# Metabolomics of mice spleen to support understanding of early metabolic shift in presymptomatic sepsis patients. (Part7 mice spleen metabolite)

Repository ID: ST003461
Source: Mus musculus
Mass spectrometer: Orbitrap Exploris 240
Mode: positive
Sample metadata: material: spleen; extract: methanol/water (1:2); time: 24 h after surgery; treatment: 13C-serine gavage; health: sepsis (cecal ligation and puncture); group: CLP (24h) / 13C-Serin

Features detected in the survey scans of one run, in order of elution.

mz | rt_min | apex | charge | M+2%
649.380 | 6.73 | 1.5e6 | 2 | -
275.113 | 6.73 | 6.4e5 | - | -
612.698 | 6.73 | 5.5e5 | 3 | -
357.214 | 6.73 | 5.3e5 | - | -
186.149 | 6.73 | 4.6e5 | - | -
713.423 | 6.73 | 4.2e5 | - | -
654.751 | 6.73 | 4.1e5 | - | -
453.283 | 6.73 | 3.6e5 | - | -
473.279 | 6.73 | 3.3e5 | - | -
786.348 | 6.73 | 3.2e5 | 3 | -
490.246 | 6.74 | 2.7e6 | 2 | -
492.318 | 6.74 | 2.1e6 | 1 | -
283.126 | 6.74 | 9.8e5 | - | -
781.169 | 6.74 | 5.9e5 | 2 | -
654.833 | 6.74 | 4.7e5 | - | -
206.154 | 6.74 | 4.5e5 | - | -
510.329 | 6.74 | 4.2e5 | - | -
435.272 | 6.74 | 3.4e5 | - | -
558.258 | 6.74 | 3.0e5 | - | -
243.170 | 6.76 | 2.1e6 | 1 | -
490.290 | 6.76 | 1.3e6 | 2 | -
273.121 | 6.76 | 1.0e6 | - | -
781.421 | 6.76 | 8.3e5 | 2 | -
132.102 | 6.76 | 6.1e5 | - | -
322.176 | 6.76 | 5.8e5 | - | -
340.259 | 6.76 | 4.7e5 | - | -
482.937 | 6.76 | 4.7e5 | 3 | -
164.074 | 6.76 | 3.8e5 | - | -
534.260 | 6.76 | 3.7e5 | - | -
302.149 | 6.76 | 3.5e5 | - | -
123.117 | 6.76 | 3.2e5 | - | -
331.650 | 6.77 | 1.3e6 | 2 | -
180.102 | 6.77 | 1.2e6 | - | -
301.152 | 6.77 | 9.7e5 | - | -
662.294 | 6.77 | 6.5e5 | - | -
362.208 | 6.77 | 5.6e5 | - | -
310.149 | 6.77 | 4.2e5 | - | -
425.277 | 6.77 | 3.8e5 | - | -
657.675 | 6.77 | 3.7e5 | 3 | -
206.085 | 6.77 | 3.4e5 | - | -
117.091 | 6.77 | 3.3e5 | - | -
633.336 | 6.77 | 3.3e5 | - | -
233.102 | 6.77 | 3.2e5 | - | -
166.086 | 6.77 | 3.1e5 | - | -
605.406 | 6.78 | 2.2e6 | 2 | -
564.359 | 6.78 | 1.7e6 | - | -
528.790 | 6.78 | 1.1e6 | 2 | -
309.145 | 6.78 | 9.2e5 | - | -
193.143 | 6.78 | 8.6e5 | 1 | -
291.134 | 6.78 | 7.7e5 | - | -
403.940 | 6.78 | 6.5e5 | - | -
215.125 | 6.78 | 4.2e5 | - | -
587.376 | 6.78 | 4.0e5 | - | -
315.105 | 6.78 | 3.7e5 | - | -
444.277 | 6.79 | 1.3e6 | 2 | -
333.156 | 6.79 | 1.1e6 | - | -
355.138 | 6.79 | 9.5e5 | - | -
413.276 | 6.79 | 8.3e5 | - | -
812.950 | 6.79 | 8.2e5 | 2 | -
650.562 | 6.79 | 6.8e5 | - | -
414.740 | 6.79 | 6.4e5 | 2 | -
813.200 | 6.79 | 6.1e5 | - | -
707.420 | 6.79 | 5.8e5 | 2 | -
650.762 | 6.79 | 5.5e5 | - | -
595.849 | 6.79 | 5.4e5 | - | -
435.257 | 6.79 | 4.7e5 | - | -
796.990 | 6.79 | 4.1e5 | 2 | -
812.699 | 6.79 | 3.8e5 | - | -
471.949 | 6.79 | 3.4e5 | - | -
650.962 | 6.79 | 3.0e5 | - | -
401.276 | 6.80 | 2.8e6 | 1 | -
527.753 | 6.80 | 2.0e6 | 2 | -
423.258 | 6.80 | 9.5e5 | 1 | -
347.172 | 6.80 | 9.4e5 | - | -
483.965 | 6.80 | 7.1e5 | - | -
394.234 | 6.80 | 5.1e5 | - | -
578.277 | 6.80 | 3.6e5 | 2 | -
557.946 | 6.80 | 3.5e5 | 3 | -
725.444 | 6.80 | 3.4e5 | - | -
416.215 | 6.80 | 3.1e5 | - | -
434.246 | 6.80 | 3.0e5 | - | -
352.221 | 6.81 | 2.8e6 | 1 | -
387.297 | 6.81 | 2.3e6 | - | -
295.129 | 6.81 | 1.5e6 | - | -
340.163 | 6.81 | 9.6e5 | - | -
213.160 | 6.81 | 9.6e5 | - | -
299.139 | 6.81 | 8.5e5 | - | -
795.917 | 6.81 | 7.0e5 | 2 | -
199.144 | 6.81 | 5.0e5 | - | -
449.790 | 6.81 | 4.0e5 | - | -
712.718 | 6.81 | 3.5e5 | - | -
713.384 | 6.81 | 3.2e5 | - | -
415.303 | 6.82 | 2.7e6 | 1 | -
679.875 | 6.82 | 1.2e6 | 2 | -
660.602 | 6.82 | 8.6e5 | - | -
660.350 | 6.82 | 6.2e5 | 2 | -
612.413 | 6.82 | 5.5e5 | 2 | -
880.132 | 6.82 | 4.6e5 | 3 | -
433.245 | 6.82 | 4.4e5 | - | -
472.325 | 6.82 | 3.6e5 | - | -
372.189 | 6.82 | 3.5e5 | - | -
316.223 | 6.83 | 2.0e6 | - | -
595.641 | 6.83 | 2.0e6 | 3 | -
210.110 | 6.83 | 1.6e6 | - | -
608.383 | 6.83 | 1.4e6 | - | -
523.349 | 6.83 | 1.1e6 | - | -
338.205 | 6.83 | 1.1e6 | - | -
350.207 | 6.83 | 9.0e5 | - | -
639.328 | 6.83 | 8.9e5 | 2 | -
487.195 | 6.83 | 7.6e5 | - | -
892.958 | 6.83 | 7.6e5 | 2 | -
332.218 | 6.83 | 7.1e5 | - | -
271.109 | 6.83 | 5.9e5 | - | -
132.102 | 6.83 | 5.6e5 | - | -
596.347 | 6.83 | 5.6e5 | - | -
185.128 | 6.83 | 4.9e5 | - | -
504.302 | 6.83 | 4.7e5 | - | -
579.316 | 6.84 | 3.3e6 | - | -
905.510 | 6.84 | 2.7e6 | 2 | -
605.120 | 6.84 | 1.8e6 | - | -
605.320 | 6.84 | 1.4e6 | - | -
466.291 | 6.84 | 1.4e6 | - | -
761.894 | 6.84 | 1.2e6 | - | -
761.644 | 6.84 | 1.2e6 | 2 | -
604.920 | 6.84 | 1.1e6 | - | -
605.521 | 6.84 | 9.9e5 | - | -
84.017 | 6.84 | 9.0e5 | - | -
769.626 | 6.84 | 9.0e5 | - | -
317.126 | 6.84 | 8.5e5 | - | -
84.045 | 6.84 | 7.6e5 | - | -
611.337 | 6.84 | 7.4e5 | 3 | -
188.128 | 6.84 | 7.3e5 | - | -
379.095 | 6.84 | 7.0e5 | - | -
120.081 | 6.84 | 6.3e5 | - | -
605.721 | 6.84 | 5.8e5 | - | -
95.086 | 6.84 | 5.6e5 | - | -
67.187 | 6.84 | 5.4e5 | - | -
453.259 | 6.84 | 4.8e5 | 2 | -
652.733 | 6.84 | 4.8e5 | - | -
84.073 | 6.84 | 4.4e5 | - | -
621.982 | 6.84 | 4.3e5 | 3 | -
831.699 | 6.84 | 4.0e5 | - | -
233.165 | 6.84 | 3.1e5 | - | -
153.091 | 6.84 | 3.1e5 | - | -
442.764 | 6.84 | 3.1e5 | - | -
152.107 | 6.84 | 3.0e5 | - | -
709.623 | 6.85 | 2.6e6 | 2 | -
709.372 | 6.85 | 1.8e6 | 2 | -
290.150 | 6.85 | 1.1e6 | - | -
302.208 | 6.85 | 9.3e5 | - | -
500.356 | 6.85 | 8.9e5 | - | -
761.393 | 6.85 | 6.9e5 | - | -
769.375 | 6.85 | 5.4e5 | 2 | -
324.189 | 6.85 | 5.3e5 | - | -
675.326 | 6.85 | 5.0e5 | - | -
618.233 | 6.85 | 5.0e5 | - | -
816.454 | 6.85 | 4.8e5 | - | -
945.494 | 6.85 | 4.8e5 | 3 | -
450.295 | 6.85 | 4.0e5 | - | -
141.091 | 6.85 | 3.6e5 | - | -
232.154 | 6.85 | 3.0e5 | - | -
342.239 | 6.87 | 2.8e6 | 1 | -
155.107 | 6.87 | 1.3e6 | - | -
699.582 | 6.87 | 8.0e5 | - | -
874.475 | 6.87 | 7.9e5 | - | -
874.224 | 6.87 | 7.6e5 | 2 | -
699.983 | 6.87 | 6.7e5 | - | -
692.861 | 6.87 | 6.6e5 | - | -
359.229 | 6.87 | 5.8e5 | - | -
173.117 | 6.87 | 5.7e5 | - | -
816.704 | 6.87 | 5.4e5 | - | -
567.899 | 6.87 | 4.8e5 | - | -
600.349 | 6.87 | 4.3e5 | - | -
567.699 | 6.87 | 4.1e5 | - | -
873.974 | 6.87 | 4.1e5 | - | -
568.101 | 6.87 | 3.9e5 | - | -
653.566 | 6.87 | 3.5e5 | - | -
693.113 | 6.87 | 3.3e5 | - | -
653.366 | 6.87 | 3.3e5 | - | -
699.382 | 6.87 | 3.2e5 | - | -
172.133 | 6.88 | 2.4e6 | 1 | -
226.141 | 6.88 | 1.1e6 | - | -
488.813 | 6.88 | 7.8e5 | - | -
520.764 | 6.88 | 6.3e5 | - | -
699.782 | 6.88 | 5.8e5 | - | -
194.115 | 6.88 | 5.0e5 | - | -
831.126 | 6.88 | 4.5e5 | 1 | -
109.101 | 6.88 | 4.3e5 | - | -
779.401 | 6.88 | 4.2e5 | - | -
534.761 | 6.88 | 4.2e5 | - | -
831.795 | 6.88 | 4.2e5 | - | -
326.709 | 6.88 | 4.1e5 | - | -
655.876 | 6.88 | 3.9e5 | - | -
773.657 | 6.89 | 2.9e6 | 2 | -
316.166 | 6.89 | 2.6e6 | - | -
619.528 | 6.89 | 1.4e6 | - | -
352.166 | 6.89 | 1.1e6 | - | -
619.127 | 6.89 | 8.9e5 | - | -
564.642 | 6.89 | 8.3e5 | 3 | -
619.729 | 6.89 | 7.6e5 | - | -
846.460 | 6.89 | 6.8e5 | 2 | -
619.814 | 6.89 | 6.8e5 | 2 | -
695.369 | 6.89 | 6.6e5 | 3 | -
364.223 | 6.89 | 6.1e5 | - | -
619.929 | 6.89 | 4.3e5 | - | -
373.245 | 6.89 | 4.2e5 | - | -
656.045 | 6.89 | 3.0e5 | - | -
267.132 | 6.90 | 2.0e6 | - | -
547.266 | 6.90 | 1.9e6 | 1 | -
200.128 | 6.90 | 1.5e6 | - | -
389.219 | 6.90 | 1.1e6 | - | -
675.835 | 6.90 | 1.1e6 | 2 | -
274.137 | 6.90 | 9.5e5 | - | -
411.200 | 6.90 | 7.0e5 | - | -
686.883 | 6.90 | 6.2e5 | 2 | -
691.402 | 6.90 | 4.8e5 | - | -
407.265 | 6.90 | 3.0e5 | - | -
564.282 | 6.91 | 2.6e6 | 1 | -
331.163 | 6.91 | 9.8e5 | - | -
727.381 | 6.91 | 8.3e5 | - | -
727.131 | 6.91 | 5.0e5 | 2 | -
586.263 | 6.91 | 3.0e5 | - | -
72.081 | 6.92 | 1.8e6 | - | -
283.142 | 6.92 | 1.7e6 | - | -
589.289 | 6.92 | 1.1e6 | - | -
848.830 | 6.92 | 1.1e6 | - | -
880.241 | 6.92 | 6.7e5 | - | -
912.518 | 6.92 | 6.3e5 | 2 | -
696.438 | 6.92 | 6.2e5 | - | -
457.014 | 6.92 | 5.9e5 | - | -
706.690 | 6.92 | 4.8e5 | - | -
374.229 | 6.92 | 4.8e5 | - | -
841.952 | 6.92 | 3.8e5 | - | -
548.326 | 6.92 | 3.8e5 | - | -
848.028 | 6.93 | 3.2e6 | 1 | -
848.229 | 6.93 | 2.9e6 | - | -
825.223 | 6.93 | 2.7e6 | - | -
848.429 | 6.93 | 2.7e6 | - | -
825.423 | 6.93 | 2.1e6 | - | -
825.624 | 6.93 | 1.8e6 | - | -
848.629 | 6.93 | 1.8e6 | - | -
731.724 | 6.93 | 1.7e6 | 3 | -
865.435 | 6.93 | 1.3e6 | 1 | -
866.035 | 6.93 | 1.2e6 | - | -
588.433 | 6.93 | 1.2e6 | - | -
847.827 | 6.93 | 1.1e6 | - | -
707.025 | 6.93 | 1.0e6 | - | -
824.822 | 6.93 | 9.0e5 | - | -
879.842 | 6.93 | 8.6e5 | - | -
701.327 | 6.93 | 8.2e5 | 1 | -
843.233 | 6.93 | 7.2e5 | - | -
879.642 | 6.93 | 7.1e5 | - | -
721.697 | 6.93 | 5.4e5 | - | -
857.037 | 6.93 | 5.0e5 | - | -
856.638 | 6.93 | 4.8e5 | - | -
707.358 | 6.93 | 4.3e5 | - | -
825.022 | 6.94 | 2.1e6 | - | -
767.176 | 6.94 | 2.0e6 | - | -
865.634 | 6.94 | 1.8e6 | - | -
842.830 | 6.94 | 1.7e6 | - | -
842.629 | 6.94 | 1.6e6 | - | -
613.942 | 6.94 | 1.6e6 | - | -
365.147 | 6.94 | 1.6e6 | - | -
613.742 | 6.94 | 1.6e6 | - | -
865.835 | 6.94 | 1.4e6 | - | -
679.345 | 6.94 | 1.2e6 | 1 | -
842.428 | 6.94 | 1.1e6 | - | -
276.180 | 6.94 | 1.0e6 | - | -
613.541 | 6.94 | 9.9e5 | - | -
843.030 | 6.94 | 9.5e5 | - | -
706.858 | 6.94 | 8.2e5 | 3 | -
687.686 | 6.94 | 8.1e5 | - | -
825.824 | 6.94 | 7.8e5 | - | -
687.854 | 6.94 | 7.8e5 | - | -
721.530 | 6.94 | 7.3e5 | 3 | -
587.344 | 6.94 | 7.2e5 | - | -
702.189 | 6.94 | 6.3e5 | - | -
865.233 | 6.94 | 5.1e5 | - | -
702.526 | 6.94 | 3.9e5 | - | -
688.190 | 6.94 | 3.3e5 | - | -
608.324 | 6.95 | 2.9e6 | - | -
607.722 | 6.95 | 2.8e6 | 1 | -
829.896 | 6.95 | 1.8e6 | 2 | -
765.147 | 6.95 | 1.8e6 | 2 | -
766.925 | 6.95 | 1.7e6 | 2 | -
608.525 | 6.95 | 1.6e6 | - | -
764.896 | 6.95 | 1.4e6 | 2 | -
84.407 | 6.95 | 1.3e6 | - | -
773.130 | 6.95 | 1.1e6 | 2 | -
614.143 | 6.95 | 9.4e5 | - | -
766.675 | 6.95 | 8.7e5 | - | -
523.349 | 6.95 | 7.8e5 | - | -
761.853 | 6.95 | 6.9e5 | 2 | -
702.586 | 6.95 | 6.4e5 | - | -
553.600 | 6.95 | 6.1e5 | 3 | -
874.464 | 6.95 | 5.8e5 | - | -
614.343 | 6.95 | 5.4e5 | - | -
628.527 | 6.95 | 5.1e5 | - | -
877.730 | 6.95 | 4.9e5 | 2 | -
877.980 | 6.95 | 4.7e5 | - | -
227.175 | 6.95 | 4.6e5 | - | -
777.821 | 6.95 | 4.5e5 | 2 | -
610.047 | 6.95 | 4.5e5 | - | -
612.318 | 6.95 | 4.2e5 | - | -
429.271 | 6.95 | 4.0e5 | - | -
874.712 | 6.95 | 3.8e5 | - | -
83.430 | 6.95 | 3.5e5 | - | -
788.447 | 6.95 | 3.3e5 | - | -
83.486 | 6.95 | 3.0e5 | - | -
301.152 | 6.96 | 3.2e6 | - | -
180.102 | 6.96 | 1.8e6 | - | -
529.921 | 6.96 | 1.2e6 | 3 | -
628.326 | 6.96 | 1.1e6 | - | -
628.126 | 6.96 | 9.6e5 | - | -
627.925 | 6.96 | 5.8e5 | - | -
790.401 | 6.96 | 5.8e5 | - | -
622.872 | 6.96 | 4.3e5 | - | -
933.227 | 6.96 | 3.7e5 | - | -
115.075 | 6.96 | 3.5e5 | - | -
247.111 | 6.98 | 3.1e6 | - | -
713.127 | 6.98 | 2.8e6 | 2 | -
536.337 | 6.98 | 2.5e6 | 2 | -
712.876 | 6.98 | 1.7e6 | 2 | -
570.703 | 6.98 | 9.2e5 | - | -
933.465 | 6.98 | 8.9e5 | - | -
401.262 | 6.98 | 7.5e5 | - | -
570.903 | 6.98 | 7.2e5 | - | -
950.500 | 6.98 | 6.3e5 | - | -
570.502 | 6.98 | 6.2e5 | - | -
571.104 | 6.98 | 4.9e5 | - | -
950.834 | 6.98 | 4.6e5 | - | -
777.411 | 6.99 | 2.1e6 | 2 | -
622.418 | 6.99 | 2.0e6 | - | -
763.672 | 6.99 | 1.4e6 | - | -
311.142 | 6.99 | 1.3e6 | - | -
611.139 | 6.99 | 1.1e6 | - | -
610.938 | 6.99 | 1.1e6 | - | -
763.170 | 6.99 | 9.3e5 | - | -
500.344 | 6.99 | 7.9e5 | - | -
231.170 | 6.99 | 4.9e5 | - | -
700.040 | 6.99 | 4.7e5 | 3 | -
679.119 | 6.99 | 4.4e5 | - | -
621.929 | 6.99 | 4.2e5 | - | -
802.664 | 7.00 | 2.9e6 | 2 | -
802.416 | 7.00 | 2.1e6 | 2 | -
763.422 | 7.00 | 1.9e6 | 2 | -
777.160 | 7.00 | 1.5e6 | 2 | -
382.210 | 7.00 | 1.4e6 | - | -
320.207 | 7.00 | 1.4e6 | - | -
757.870 | 7.00 | 1.2e6 | 2 | -
642.533 | 7.00 | 9.1e5 | - | -
642.332 | 7.00 | 8.3e5 | - | -
185.165 | 7.00 | 8.1e5 | - | -
622.331 | 7.00 | 7.3e5 | - | -
611.339 | 7.00 | 6.8e5 | - | -
466.161 | 7.00 | 3.8e5 | - | -
622.531 | 7.00 | 3.1e5 | - | -
736.396 | 7.01 | 1.1e6 | 3 | -
352.166 | 7.01 | 1.0e6 | - | -
590.976 | 7.01 | 8.1e5 | 3 | -
505.582 | 7.01 | 6.1e5 | 3 | -
886.464 | 7.01 | 4.2e5 | - | -
277.128 | 7.01 | 3.8e5 | - | -
324.189 | 7.01 | 3.5e5 | - | -
318.181 | 7.02 | 2.3e6 | - | -
704.339 | 7.02 | 1.8e6 | 2 | -
720.307 | 7.02 | 1.3e6 | 2 | -
77.039 | 7.02 | 1.0e6 | - | -
801.385 | 7.02 | 9.7e5 | 2 | -
423.275 | 7.02 | 9.4e5 | - | -
113.060 | 7.02 | 9.3e5 | - | -
783.469 | 7.02 | 8.8e5 | 3 | -
515.258 | 7.02 | 7.5e5 | 3 | -
802.218 | 7.02 | 5.5e5 | - | -
802.016 | 7.02 | 4.9e5 | - | -
802.473 | 7.02 | 4.6e5 | 3 | -
727.756 | 7.02 | 4.2e5 | 3 | -
692.115 | 7.02 | 4.1e5 | - | -
783.372 | 7.02 | 4.0e5 | 2 | -
691.864 | 7.02 | 3.6e5 | - | -
731.298 | 7.02 | 3.4e5 | 2 | -
340.163 | 7.02 | 3.4e5 | - | -
514.371 | 7.02 | 3.0e5 | - | -
77.151 | 7.02 | 2.9e5 | - | -
659.150 | 7.03 | 2.8e6 | 1 | -
491.579 | 7.03 | 2.6e6 | 3 | -
659.752 | 7.03 | 2.6e6 | - | -
747.220 | 7.03 | 1.8e6 | - | -
747.420 | 7.03 | 1.7e6 | - | -
829.682 | 7.03 | 1.6e6 | - | -
747.856 | 7.03 | 1.6e6 | 2 | -
659.952 | 7.03 | 1.4e6 | - | -
829.432 | 7.03 | 1.4e6 | 2 | -
747.621 | 7.03 | 1.4e6 | - | -
733.213 | 7.03 | 1.3e6 | - | -
733.012 | 7.03 | 1.3e6 | - | -
733.414 | 7.03 | 1.2e6 | - | -
346.234 | 7.03 | 1.1e6 | - | -
778.766 | 7.03 | 1.1e6 | - | -
549.794 | 7.03 | 9.2e5 | - | -
